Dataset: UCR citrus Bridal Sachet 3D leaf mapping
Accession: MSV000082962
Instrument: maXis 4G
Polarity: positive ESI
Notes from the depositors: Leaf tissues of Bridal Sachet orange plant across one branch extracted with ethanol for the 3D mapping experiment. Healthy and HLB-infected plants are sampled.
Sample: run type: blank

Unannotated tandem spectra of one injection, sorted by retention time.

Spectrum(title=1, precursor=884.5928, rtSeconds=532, peak_list=[(884.602, 999), (880.051, 93), (867.582, 166), (866.120, 70), (643.575, 67), (566.203, 67), (523.516, 87), (380.046, 93), (330.117, 82), (286.952, 93), (277.215, 157), (263.148, 73), (247.192, 70), (241.161, 76), (233.192, 143), (177.113, 146), (169.021, 79), (149.102, 87), (137.059, 84), (133.083, 79), (90.059, 82), (89.056, 93)])

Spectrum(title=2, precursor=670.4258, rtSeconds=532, peak_list=[(670.422, 999), (667.484, 41), (644.592, 35), (643.594, 21), (597.315, 29), (463.255, 28), (347.742, 28), (345.772, 19), (340.725, 28), (338.245, 23), (337.280, 19), (331.189, 30), (331.164, 19), (313.167, 20), (259.134, 23), (247.107, 30), (243.124, 38), (171.012, 28), (155.066, 28), (125.016, 21), (122.067, 20), (117.074, 28)])

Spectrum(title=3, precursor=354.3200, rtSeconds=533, peak_list=[(354.322, 485), (349.310, 120), (333.305, 60), (332.304, 376), (331.305, 999), (314.300, 71), (313.290, 280), (227.127, 127), (147.083, 101), (131.084, 97), (117.072, 82), (95.009, 62), (76.999, 69)])

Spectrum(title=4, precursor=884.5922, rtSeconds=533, peak_list=[(884.591, 999), (867.865, 106), (867.575, 125), (845.971, 106), (843.952, 91), (715.491, 98), (528.660, 98), (464.318, 114), (359.040, 117), (334.169, 98), (308.887, 98), (278.221, 140), (277.211, 178), (251.132, 102), (243.136, 110), (233.188, 318), (177.111, 91), (147.086, 125), (133.094, 83), (131.061, 87), (121.061, 140), (89.055, 216)])

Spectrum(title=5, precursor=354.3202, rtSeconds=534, peak_list=[(354.321, 629), (349.312, 61), (332.306, 134), (331.304, 999), (314.296, 55), (313.291, 332), (227.128, 143), (147.083, 56), (135.081, 50), (131.086, 87), (113.072, 42), (77.001, 108)])

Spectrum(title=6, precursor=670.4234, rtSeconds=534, peak_list=[(670.422, 999), (667.471, 32), (644.603, 46), (565.852, 18), (537.443, 15), (515.928, 23), (464.267, 18), (393.314, 16), (347.249, 18), (339.113, 17), (337.237, 26), (311.288, 15), (303.155, 15), (241.007, 17), (233.186, 36), (232.093, 17), (209.084, 16), (172.121, 18), (157.127, 15), (155.018, 15), (141.050, 15), (139.008, 17)])

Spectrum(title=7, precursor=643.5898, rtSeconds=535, peak_list=[(643.586, 999), (641.367, 421), (641.312, 98), (476.836, 80), (407.300, 72), (391.309, 211), (324.208, 78), (277.224, 96), (219.174, 110), (177.111, 161), (173.011, 108), (171.013, 510), (167.102, 84), (165.088, 90), (163.109, 80), (156.995, 84), (155.019, 180), (153.004, 158), (139.005, 76), (137.002, 189), (121.010, 120), (89.055, 116)])

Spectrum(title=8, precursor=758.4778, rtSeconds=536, peak_list=[(758.475, 999), (756.242, 34), (755.525, 90), (754.523, 49), (524.278, 41), (523.271, 59), (489.305, 30), (449.226, 27), (419.225, 100), (396.251, 35), (391.196, 28), (375.207, 39), (366.261, 27), (277.211, 35), (266.925, 28), (246.108, 40), (243.122, 44), (235.200, 27), (215.091, 34), (209.121, 28), (199.093, 35), (170.079, 27)])

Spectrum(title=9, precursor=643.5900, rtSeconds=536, peak_list=[(643.586, 999), (641.371, 433), (640.384, 156), (535.321, 133), (436.156, 180), (392.309, 213), (391.301, 456), (352.911, 117), (312.676, 107), (285.149, 166), (277.216, 220), (233.191, 176), (173.012, 143), (172.006, 156), (171.016, 543), (156.993, 123), (155.017, 240), (154.002, 140), (153.001, 556), (137.007, 230), (121.009, 266), (89.054, 160)])

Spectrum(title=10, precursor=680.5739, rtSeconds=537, peak_list=[(678.455, 119), (516.938, 129), (516.432, 141), (515.920, 642), (515.426, 999), (394.310, 92), (368.789, 116), (368.297, 257), (360.284, 182), (359.777, 102), (359.281, 247), (354.290, 279), (353.287, 739), (350.998, 131), (350.276, 109), (341.277, 85), (295.140, 78), (233.140, 80), (221.146, 121), (215.048, 90), (191.149, 102), (178.128, 85)])

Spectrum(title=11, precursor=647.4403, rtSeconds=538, peak_list=[(647.444, 957), (645.583, 291), (644.592, 999), (643.588, 201), (535.305, 133), (392.307, 283), (391.307, 136), (321.246, 260), (277.214, 323), (265.166, 144), (209.114, 133), (177.112, 340), (172.012, 150), (171.012, 478), (156.017, 108), (155.017, 173), (153.004, 136), (137.013, 153), (133.084, 450), (121.064, 113), (89.057, 331), (87.040, 303)])

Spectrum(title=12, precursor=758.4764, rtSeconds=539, peak_list=[(758.474, 999), (755.525, 54), (754.523, 41), (653.305, 24), (641.786, 30), (479.246, 29), (419.237, 34), (419.202, 24), (409.199, 22), (401.180, 22), (367.251, 28), (288.154, 31), (287.142, 22), (277.221, 22), (262.102, 27), (199.092, 44), (185.086, 27), (183.098, 31), (171.066, 27), (150.071, 29), (144.027, 31), (89.057, 24)])

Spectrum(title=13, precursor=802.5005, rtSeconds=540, peak_list=[(802.502, 999), (798.699, 58), (798.547, 207), (742.914, 46), (645.313, 46), (613.832, 42), (551.309, 51), (479.258, 55), (442.666, 46), (390.322, 48), (359.212, 48), (323.078, 42), (303.143, 48), (286.918, 48), (281.171, 41), (261.091, 42), (244.128, 57), (239.182, 46), (232.851, 46), (232.094, 81), (157.983, 44), (155.070, 92)])

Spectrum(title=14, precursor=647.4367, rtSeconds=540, peak_list=[(647.442, 636), (645.581, 711), (644.592, 999), (631.402, 100), (535.321, 116), (433.262, 128), (392.308, 213), (279.152, 144), (277.218, 545), (233.186, 282), (177.111, 307), (173.009, 282), (171.011, 301), (155.019, 219), (153.004, 141), (144.077, 119), (137.005, 175), (134.074, 166), (133.084, 285), (129.046, 119), (121.008, 128), (89.057, 210)])

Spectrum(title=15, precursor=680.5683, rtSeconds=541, peak_list=[(643.631, 146), (641.347, 167), (516.936, 159), (516.419, 561), (515.924, 999), (515.419, 660), (478.868, 150), (370.789, 137), (369.291, 266), (368.793, 249), (368.285, 394), (367.770, 176), (360.779, 219), (360.276, 330), (360.000, 141), (359.786, 184), (359.279, 467), (354.289, 146), (353.288, 849), (342.219, 133), (233.192, 321), (153.005, 163)])

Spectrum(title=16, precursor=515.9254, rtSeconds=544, peak_list=[(515.925, 231), (403.242, 442), (369.287, 226), (368.794, 497), (368.292, 683), (359.787, 919), (359.333, 181), (359.279, 999), (350.275, 201), (321.240, 236), (277.215, 607), (234.194, 281), (233.187, 803), (221.148, 196), (188.131, 186), (177.110, 613), (165.095, 256), (147.080, 377), (133.082, 638), (121.063, 316), (89.055, 557), (87.040, 226)])

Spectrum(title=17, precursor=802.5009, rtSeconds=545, peak_list=[(802.501, 999), (798.612, 51), (798.559, 106), (777.123, 34), (578.377, 31), (523.271, 29), (516.178, 32), (498.335, 28), (479.254, 33), (474.251, 41), (471.110, 38), (459.284, 29), (422.757, 32), (405.261, 38), (369.253, 28), (317.188, 37), (271.145, 29), (246.110, 31), (233.180, 28), (229.145, 46), (205.105, 29), (199.089, 38)])

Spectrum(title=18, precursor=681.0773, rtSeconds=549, peak_list=[(679.457, 126), (678.441, 396), (666.189, 130), (516.916, 192), (516.429, 714), (515.932, 966), (515.428, 665), (509.353, 163), (507.429, 122), (387.263, 212), (369.285, 139), (368.794, 363), (368.273, 550), (364.412, 122), (360.281, 306), (359.787, 273), (359.287, 954), (354.292, 273), (353.281, 999), (350.284, 444), (219.126, 143), (203.137, 184)])

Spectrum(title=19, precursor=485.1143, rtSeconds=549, peak_list=[(485.114, 999), (471.334, 433), (359.208, 132), (357.072, 48), (301.062, 128), (300.056, 86), (299.079, 122), (298.082, 41), (277.222, 47), (268.994, 81), (233.187, 88), (229.022, 50), (227.045, 94), (226.072, 61), (226.045, 112), (225.061, 222), (224.065, 101), (223.068, 145), (177.116, 55), (168.057, 41), (165.090, 65), (89.052, 37)])

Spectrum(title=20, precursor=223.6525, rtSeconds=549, peak_list=[(221.151, 903), (212.143, 999), (210.006, 269), (209.016, 288), (207.034, 327), (203.138, 346), (185.131, 442), (184.111, 250), (168.105, 500), (158.077, 634), (156.916, 346), (137.986, 634), (97.101, 634)])

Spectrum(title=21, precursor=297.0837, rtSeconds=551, peak_list=[(297.082, 157), (285.033, 260), (284.034, 215), (283.031, 754), (281.050, 583), (281.011, 162), (268.004, 181), (267.001, 759), (265.023, 294), (260.062, 142), (253.030, 230), (252.036, 382), (251.047, 691), (248.981, 157), (230.004, 196), (228.983, 181), (227.022, 470), (225.043, 999), (223.028, 147), (209.014, 250), (206.992, 338), (95.083, 137)])

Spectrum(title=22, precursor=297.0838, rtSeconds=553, peak_list=[(297.084, 250), (284.030, 177), (283.186, 193), (283.028, 886), (281.245, 210), (281.054, 354), (280.152, 210), (267.104, 177), (266.999, 508), (262.041, 210), (253.243, 193), (252.053, 411), (251.044, 999), (249.986, 282), (248.990, 242), (228.994, 201), (226.996, 258), (214.925, 210), (185.015, 193), (150.969, 201), (149.928, 153), (123.113, 338)])

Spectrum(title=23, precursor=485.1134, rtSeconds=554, peak_list=[(485.117, 999), (471.336, 920), (373.100, 106), (359.205, 490), (357.086, 108), (321.758, 94), (302.059, 119), (301.070, 217), (300.063, 111), (299.077, 246), (287.006, 96), (277.221, 142), (233.190, 261), (227.040, 131), (226.048, 144), (225.056, 250), (224.070, 106), (223.063, 261), (167.054, 123), (147.074, 113), (133.084, 161), (89.056, 163)])

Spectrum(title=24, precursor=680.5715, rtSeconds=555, peak_list=[(517.425, 79), (516.420, 212), (515.929, 813), (515.420, 637), (368.790, 301), (368.289, 538), (361.286, 105), (360.288, 89), (359.783, 240), (359.282, 372), (354.290, 313), (353.282, 999), (350.782, 158), (350.280, 449), (240.159, 102), (231.085, 92), (222.114, 107), (212.143, 145), (198.126, 94), (194.135, 82), (190.063, 79), (171.020, 82)])

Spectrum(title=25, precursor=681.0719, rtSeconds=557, peak_list=[(678.456, 107), (516.936, 85), (516.423, 294), (515.924, 535), (515.427, 999), (450.221, 78), (368.781, 336), (368.286, 312), (360.440, 76), (359.781, 189), (359.289, 471), (354.285, 140), (353.287, 862), (350.782, 213), (350.269, 99), (242.148, 180), (233.195, 88), (222.149, 85), (206.125, 85), (182.870, 78), (150.038, 118), (131.065, 80)])

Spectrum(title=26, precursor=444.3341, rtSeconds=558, peak_list=[(444.335, 510), (428.307, 285), (427.308, 999), (316.187, 200), (315.181, 914), (298.174, 43), (277.216, 83), (266.182, 60), (260.021, 43), (233.189, 62), (231.174, 53), (210.114, 57), (199.095, 46), (176.893, 45), (165.092, 102), (133.085, 272), (122.066, 49), (121.061, 197), (112.026, 106), (89.057, 134)])

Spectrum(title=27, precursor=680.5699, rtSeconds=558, peak_list=[(678.439, 86), (677.446, 46), (516.916, 66), (516.419, 165), (515.929, 312), (515.424, 380), (439.197, 43), (387.265, 47), (369.299, 49), (368.785, 117), (368.294, 191), (360.307, 73), (359.785, 197), (359.284, 67), (357.726, 44), (354.287, 80), (353.286, 999), (350.277, 121), (221.149, 64), (212.143, 61), (196.115, 44), (171.017, 50)])

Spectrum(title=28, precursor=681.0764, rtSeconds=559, peak_list=[(516.878, 105), (516.422, 281), (516.383, 62), (515.931, 414), (515.423, 659), (369.287, 60), (368.792, 193), (368.288, 318), (360.285, 129), (360.026, 60), (359.784, 175), (359.281, 324), (359.241, 60), (354.286, 90), (353.284, 999), (350.274, 102), (278.232, 58), (246.965, 60), (240.162, 72), (221.150, 72), (202.134, 68), (179.084, 68)])

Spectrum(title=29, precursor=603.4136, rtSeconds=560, peak_list=[(603.415, 999), (559.272, 134), (491.280, 390), (447.017, 102), (440.846, 105), (435.830, 102), (322.245, 102), (321.246, 200), (321.196, 124), (289.109, 95), (277.218, 524), (243.122, 98), (233.190, 206), (231.153, 98), (221.140, 187), (209.115, 144), (178.119, 98), (165.089, 154), (133.086, 360), (131.071, 154), (121.031, 118), (89.054, 213)])

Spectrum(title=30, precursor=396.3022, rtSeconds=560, peak_list=[(360.047, 99), (350.762, 113), (294.060, 104), (258.901, 104), (245.882, 145), (242.131, 158), (241.168, 140), (240.285, 99), (240.159, 936), (231.147, 999), (228.046, 158), (226.954, 95), (223.147, 108), (221.151, 145), (177.112, 113), (155.067, 122), (123.019, 430), (121.061, 113), (121.031, 127), (114.016, 221), (113.027, 108), (105.008, 190)])

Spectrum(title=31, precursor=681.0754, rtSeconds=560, peak_list=[(678.490, 71), (517.915, 49), (517.425, 48), (516.926, 65), (516.424, 186), (515.924, 207), (515.430, 123), (368.784, 73), (368.280, 82), (359.773, 162), (359.279, 335), (354.274, 170), (353.270, 999), (351.294, 58), (350.769, 72), (350.263, 277), (312.031, 43), (242.149, 65), (240.151, 77), (231.151, 64), (212.144, 104), (167.020, 52)])

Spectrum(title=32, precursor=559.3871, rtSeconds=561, peak_list=[(559.389, 999), (517.371, 179), (447.268, 308), (396.808, 373), (396.294, 720), (342.189, 164), (321.242, 333), (299.189, 209), (285.257, 209), (277.220, 532), (240.153, 283), (233.187, 288), (232.147, 184), (231.149, 591), (209.119, 209), (177.109, 378), (147.079, 174), (133.086, 492), (121.065, 497), (112.025, 283), (90.061, 169), (89.055, 268)])

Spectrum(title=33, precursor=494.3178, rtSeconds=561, peak_list=[(494.318, 704), (486.828, 49), (476.301, 216), (475.300, 923), (441.222, 92), (420.238, 155), (419.237, 560), (364.174, 255), (363.173, 999), (308.116, 50), (307.110, 417), (252.053, 110), (251.047, 534), (155.071, 61)])

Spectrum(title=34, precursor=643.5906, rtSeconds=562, peak_list=[(643.589, 999), (641.369, 238), (623.303, 78), (577.256, 78), (567.274, 173), (560.242, 86), (559.267, 60), (410.244, 56), (392.309, 95), (391.311, 102), (321.240, 86), (305.046, 94), (234.051, 56), (173.011, 92), (171.013, 531), (157.019, 64), (153.000, 138), (147.077, 88), (139.027, 83), (137.008, 134), (121.012, 138), (89.055, 99)])

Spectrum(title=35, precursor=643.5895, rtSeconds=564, peak_list=[(643.591, 999), (641.367, 236), (640.382, 103), (577.267, 88), (567.265, 87), (391.308, 117), (305.045, 79), (243.130, 66), (221.138, 57), (177.114, 105), (173.010, 66), (172.015, 151), (171.014, 444), (155.019, 238), (152.998, 296), (139.019, 79), (139.005, 64), (137.010, 94), (133.082, 106), (121.008, 73), (118.999, 99), (89.057, 82)])

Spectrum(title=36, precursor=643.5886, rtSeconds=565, peak_list=[(643.587, 999), (641.368, 220), (624.301, 50), (623.308, 76), (606.497, 44), (519.252, 75), (407.310, 58), (391.306, 265), (277.210, 60), (251.040, 51), (177.117, 50), (173.031, 54), (172.013, 77), (171.012, 476), (155.019, 244), (154.995, 69), (153.027, 46), (153.001, 123), (149.098, 54), (137.005, 194), (118.993, 82), (89.059, 95)])

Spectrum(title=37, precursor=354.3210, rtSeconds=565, peak_list=[(354.319, 730), (350.311, 50), (349.316, 109), (333.307, 68), (332.308, 356), (331.303, 999), (314.296, 195), (313.294, 309), (295.285, 44), (227.129, 159), (147.080, 41), (145.103, 41), (135.084, 61), (131.086, 94), (127.089, 49), (117.070, 143), (95.012, 126), (77.001, 80), (75.021, 125)])

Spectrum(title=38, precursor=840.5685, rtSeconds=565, peak_list=[(840.575, 999), (825.546, 36), (823.549, 55), (639.645, 36), (611.318, 32), (585.403, 48), (515.427, 67), (498.352, 34), (368.291, 136), (359.288, 72), (350.776, 32), (322.256, 38), (311.122, 33), (278.226, 36), (277.217, 137), (233.191, 151), (209.121, 52), (202.133, 34), (177.111, 45), (133.083, 85), (91.077, 36), (89.057, 41)])

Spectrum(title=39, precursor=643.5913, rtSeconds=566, peak_list=[(643.595, 999), (641.371, 207), (623.308, 88), (578.264, 99), (577.243, 67), (519.257, 133), (392.315, 101), (391.308, 249), (277.220, 142), (266.167, 85), (234.189, 80), (173.016, 124), (172.018, 78), (171.015, 680), (156.020, 68), (155.017, 327), (154.002, 88), (153.001, 153), (139.023, 68), (137.006, 185), (121.011, 213), (118.993, 65)])

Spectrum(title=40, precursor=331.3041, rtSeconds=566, peak_list=[(331.304, 999), (329.370, 74), (329.294, 61), (314.218, 55), (313.295, 141), (308.894, 52), (289.971, 83), (275.237, 58), (250.119, 74), (240.261, 77), (233.041, 43), (216.877, 61), (149.058, 55), (147.082, 126), (139.077, 98), (125.123, 71), (99.108, 105), (99.059, 49), (96.011, 74), (93.033, 65), (91.047, 71), (77.000, 52)])

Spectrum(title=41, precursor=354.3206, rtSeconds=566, peak_list=[(354.319, 496), (350.315, 46), (349.315, 84), (333.297, 56), (332.307, 208), (331.305, 999), (314.294, 105), (313.293, 340), (227.129, 147), (147.083, 87), (131.088, 76), (129.072, 50), (117.071, 108), (113.024, 42), (95.013, 83), (77.002, 69), (75.022, 42)])

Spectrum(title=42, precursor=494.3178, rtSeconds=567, peak_list=[(494.320, 999), (491.318, 43), (476.298, 197), (475.300, 419), (441.221, 81), (420.236, 81), (419.236, 156), (400.792, 40), (381.191, 41), (365.195, 37), (364.172, 68), (363.177, 408), (345.741, 33), (307.112, 274), (292.117, 41), (283.174, 95), (252.057, 66), (251.046, 438), (175.016, 62), (174.012, 32), (171.065, 48), (89.054, 38)])

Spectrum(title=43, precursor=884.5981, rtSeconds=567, peak_list=[(884.600, 999), (868.569, 118), (868.504, 60), (867.568, 141), (623.893, 65), (559.569, 62), (555.243, 74), (528.409, 65), (519.263, 69), (508.343, 60), (493.191, 67), (415.160, 65), (390.159, 60), (279.164, 62), (277.214, 247), (233.195, 134), (232.173, 83), (177.116, 123), (175.093, 69), (171.058, 60), (119.081, 86), (89.056, 280)])

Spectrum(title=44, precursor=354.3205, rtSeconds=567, peak_list=[(354.319, 569), (349.313, 72), (333.309, 52), (332.306, 230), (331.305, 999), (313.294, 190), (227.128, 54), (147.082, 48), (131.086, 94), (95.012, 108), (93.032, 47), (77.001, 79), (75.020, 60)])

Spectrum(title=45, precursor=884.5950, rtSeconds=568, peak_list=[(884.595, 999), (869.568, 39), (868.560, 98), (867.568, 67), (795.233, 37), (753.878, 39), (556.723, 40), (463.266, 54), (438.132, 40), (369.252, 44), (325.076, 39), (277.214, 75), (276.236, 40), (273.155, 49), (233.188, 184), (221.141, 37), (178.117, 51), (177.128, 56), (171.011, 42), (167.019, 37), (149.093, 40), (133.082, 68)])

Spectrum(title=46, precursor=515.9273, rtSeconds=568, peak_list=[(515.933, 260), (508.870, 144), (506.418, 151), (475.293, 202), (403.233, 422), (368.794, 620), (368.286, 382), (361.292, 162), (359.788, 350), (359.752, 130), (359.282, 999), (350.292, 252), (315.189, 170), (277.217, 418), (243.154, 148), (233.195, 299), (208.092, 133), (177.116, 209), (133.087, 314), (121.065, 198), (89.053, 242), (87.040, 198)])

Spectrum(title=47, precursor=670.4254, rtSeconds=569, peak_list=[(670.422, 999), (667.465, 50), (666.474, 20), (644.607, 32), (644.558, 21), (590.346, 29), (557.302, 21), (524.416, 21), (508.435, 27), (419.240, 28), (392.293, 22), (343.272, 21), (331.175, 26), (243.125, 54), (232.088, 28), (229.104, 33), (215.085, 27), (172.012, 44), (171.015, 22), (155.016, 19), (153.007, 36), (133.085, 24)])

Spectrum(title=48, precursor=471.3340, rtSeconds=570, peak_list=[(471.335, 999), (467.292, 128), (465.318, 140), (459.304, 149), (444.342, 170), (433.250, 145), (419.232, 370), (409.254, 119), (408.759, 259), (363.174, 425), (359.208, 931), (307.111, 170), (303.713, 115), (277.219, 153), (271.153, 136), (251.051, 646), (243.150, 183), (235.973, 162), (233.203, 174), (177.114, 374), (148.081, 204), (133.085, 727)])

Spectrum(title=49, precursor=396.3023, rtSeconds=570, peak_list=[(394.223, 103), (360.018, 81), (312.048, 100), (304.958, 111), (249.163, 236), (248.916, 129), (242.134, 144), (240.159, 999), (237.122, 77), (231.151, 420), (222.151, 111), (193.114, 77), (187.061, 88), (185.926, 92), (184.054, 111), (169.085, 181), (165.088, 114), (149.010, 151), (130.997, 92), (123.019, 118), (114.015, 199), (79.009, 103)])

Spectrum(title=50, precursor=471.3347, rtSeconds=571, peak_list=[(471.337, 999), (465.345, 212), (465.282, 177), (464.840, 187), (419.245, 257), (395.213, 141), (363.179, 651), (359.208, 590), (345.740, 242), (321.244, 151), (307.111, 237), (277.220, 434), (277.086, 237), (251.047, 484), (235.978, 166), (233.186, 252), (198.993, 136), (162.141, 146), (133.086, 515), (131.070, 192), (121.064, 444), (89.053, 313)])

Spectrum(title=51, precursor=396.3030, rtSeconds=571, peak_list=[(396.298, 133), (374.132, 85), (361.789, 157), (354.283, 91), (353.290, 148), (271.149, 109), (249.222, 136), (243.306, 79), (241.157, 91), (240.155, 999), (231.151, 639), (228.028, 91), (221.151, 185), (212.147, 97), (205.044, 85), (203.135, 103), (190.951, 79), (190.055, 88), (177.102, 91), (149.010, 130), (114.013, 197), (100.045, 73)])

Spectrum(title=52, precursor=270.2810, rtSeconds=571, peak_list=[(270.280, 999), (240.156, 109), (130.117, 131), (117.955, 128)])

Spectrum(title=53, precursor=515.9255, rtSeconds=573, peak_list=[(515.924, 208), (514.300, 150), (403.238, 589), (368.783, 352), (368.288, 999), (360.285, 584), (359.786, 357), (359.286, 719), (321.243, 251), (277.224, 236), (277.165, 150), (251.048, 217), (242.145, 483), (241.149, 164), (233.193, 362), (212.146, 222), (203.142, 212), (177.109, 400), (165.088, 222), (133.086, 396), (121.061, 217), (89.056, 743)])

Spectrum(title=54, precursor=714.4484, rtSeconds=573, peak_list=[(714.452, 999), (712.500, 35), (711.506, 41), (710.505, 43), (526.425, 33), (525.419, 37), (524.396, 28), (463.237, 31), (435.184, 25), (419.211, 32), (397.773, 25), (385.284, 36), (385.238, 25), (382.299, 25), (375.198, 41), (278.227, 26), (265.146, 40), (259.122, 26), (218.131, 24), (188.062, 25), (181.059, 37), (171.060, 37)])

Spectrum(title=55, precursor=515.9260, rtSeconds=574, peak_list=[(515.928, 252), (403.238, 806), (378.314, 188), (370.299, 215), (368.787, 385), (368.289, 967), (359.786, 545), (359.284, 999), (355.198, 156), (350.274, 412), (321.260, 192), (315.184, 229), (277.223, 215), (242.147, 202), (233.185, 344), (209.116, 156), (177.113, 225), (166.085, 183), (165.088, 206), (137.011, 192), (133.084, 316), (89.057, 197)])

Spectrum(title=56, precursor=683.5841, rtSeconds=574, peak_list=[(643.586, 75), (516.917, 43), (516.425, 217), (515.928, 169), (515.803, 42), (515.422, 229), (369.289, 57), (368.287, 221), (359.784, 155), (359.281, 109), (355.279, 113), (354.291, 187), (353.285, 999), (353.232, 51), (351.281, 44), (350.776, 73), (209.121, 44), (171.013, 47), (153.003, 61)])

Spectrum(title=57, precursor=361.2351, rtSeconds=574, peak_list=[(361.238, 999), (359.337, 121), (359.279, 63), (343.253, 32), (313.299, 24), (277.145, 35), (219.131, 56), (207.130, 52), (163.077, 54), (156.062, 47), (151.087, 67), (121.068, 35), (117.068, 37), (97.030, 45), (89.058, 56), (79.014, 84)])

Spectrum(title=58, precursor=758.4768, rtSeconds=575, peak_list=[(758.476, 999), (756.519, 32), (755.590, 36), (754.523, 57), (686.373, 61), (685.382, 43), (557.010, 34), (523.292, 52), (523.263, 42), (463.255, 41), (435.827, 43), (430.275, 46), (350.083, 34), (276.140, 32), (271.112, 39), (259.171, 50), (257.137, 37), (248.070, 35), (234.198, 54), (214.121, 37), (199.090, 42), (89.059, 44)])

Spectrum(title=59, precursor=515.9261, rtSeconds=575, peak_list=[(509.349, 148), (453.253, 137), (403.231, 206), (387.262, 137), (381.297, 162), (369.291, 285), (368.787, 317), (368.289, 999), (360.775, 206), (360.025, 180), (359.284, 357), (350.275, 202), (341.285, 162), (277.218, 292), (271.155, 188), (254.142, 144), (233.139, 177), (221.149, 494), (147.079, 166), (133.084, 382), (122.091, 137), (89.057, 213)])

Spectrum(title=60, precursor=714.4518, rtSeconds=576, peak_list=[(714.449, 999), (711.498, 38), (711.128, 27), (710.482, 31), (526.408, 51), (525.911, 22), (525.391, 36), (463.257, 36), (385.275, 40), (375.248, 22), (375.202, 22), (287.149, 47), (266.998, 24), (237.120, 24), (229.100, 22), (227.130, 26), (216.924, 26), (209.091, 22), (188.061, 27), (160.013, 22), (145.010, 22), (139.073, 25)])

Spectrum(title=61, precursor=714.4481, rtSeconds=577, peak_list=[(714.448, 999), (711.493, 40), (710.507, 33), (655.368, 24), (547.459, 31), (525.924, 31), (525.892, 21), (525.419, 29), (491.370, 22), (479.250, 23), (463.252, 25), (396.306, 24), (391.196, 30), (287.164, 37), (268.999, 22), (259.207, 32), (259.082, 22), (230.111, 35), (212.141, 21), (202.065, 26), (177.120, 28), (171.061, 32)])

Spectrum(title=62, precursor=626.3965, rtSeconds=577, peak_list=[(626.398, 999), (623.442, 27), (553.302, 42), (529.138, 20), (501.052, 20), (424.774, 20), (391.295, 25), (391.193, 33), (351.180, 20), (247.117, 20), (246.111, 28), (233.181, 24), (223.068, 28), (222.142, 20), (209.103, 21), (189.067, 21), (173.019, 33), (171.058, 33), (171.013, 80), (153.004, 67), (137.007, 27), (89.060, 19)])

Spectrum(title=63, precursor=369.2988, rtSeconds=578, peak_list=[(369.299, 999), (367.245, 29), (359.278, 31), (351.276, 40), (351.002, 46), (350.271, 42), (329.292, 29), (303.112, 31), (289.065, 37), (285.012, 31), (233.146, 35), (232.133, 37), (223.145, 52), (217.228, 34), (215.133, 46), (188.123, 35), (188.090, 71), (184.111, 46), (169.089, 38), (147.086, 31), (132.964, 32), (84.080, 51)])
